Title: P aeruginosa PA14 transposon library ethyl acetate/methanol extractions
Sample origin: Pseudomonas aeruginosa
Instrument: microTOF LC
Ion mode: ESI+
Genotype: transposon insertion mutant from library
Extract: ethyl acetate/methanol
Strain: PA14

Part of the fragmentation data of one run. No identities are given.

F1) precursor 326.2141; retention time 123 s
>50%: [213.126]
4-15%: [70.065,86.098,116.071,185.164,214.130,229.158]
<4%: [183.147]

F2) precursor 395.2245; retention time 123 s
>50%: [155.093,217.120,266.126]
15-50%: [70.069,110.073,221.105,249.101]
4-15%: [250.111,267.132,282.135,300.151,314.167,328.145,363.184]

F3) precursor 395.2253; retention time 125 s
>50%: [110.072,155.094,217.120,249.102,266.126]
15-50%: [248.118,345.163,363.186]
4-15%: [181.097,211.148,220.117,267.131,276.174,322.183]

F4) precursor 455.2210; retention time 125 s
>50%: [215.143]
4-15%: [70.066,167.084,181.100,185.169,195.072,211.139,216.145,241.082,243.147,245.120,255.110,292.126,350.155]

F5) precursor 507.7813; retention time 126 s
>50%: [217.121,314.169,363.178,474.205]
15-50%: [70.065,191.083,199.142,209.099,213.124,235.114,237.118,266.124,346.155,491.239]

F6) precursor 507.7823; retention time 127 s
>50%: [217.121,314.173]
15-50%: [110.072,155.093,181.099,209.092,266.126,363.181,473.224,474.206]
4-15%: [208.114,218.120,345.165,346.152]

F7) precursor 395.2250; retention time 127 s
>50%: [110.075,155.096,266.126]
15-50%: [217.119,249.106,267.129,296.154]
4-15%: [70.066,111.076,221.103,248.111,303.199,328.136,340.193]

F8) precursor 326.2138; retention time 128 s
>50%: [70.066,183.151,208.110]
15-50%: [84.046,86.098,116.072,180.115,211.142,213.131,215.135,217.114,229.156,276.170,322.185]

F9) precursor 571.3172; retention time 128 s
>50%: [230.118]
15-50%: [215.139,217.125,243.138]
4-15%: [201.146,213.084,231.117,244.134,266.128,282.060,314.168,342.211,428.220,447.134]

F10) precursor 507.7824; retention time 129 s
>50%: [217.121,314.175]
15-50%: [110.072,159.096,191.081,213.122,218.123,266.123,328.185,328.687,345.173,346.159,363.170,474.210]

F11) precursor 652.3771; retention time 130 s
>50%: [217.119,314.171]
15-50%: [180.121,208.109,226.121,315.177,321.189,322.180,339.202,634.356]
4-15%: [211.145,218.120,340.219,436.251]

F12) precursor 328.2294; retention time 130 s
>50%: [70.065,215.140,229.155]
15-50%: [86.097,116.074,183.150,185.171,208.108,230.158,276.177]
4-15%: [135.031,213.129,226.117,322.181]
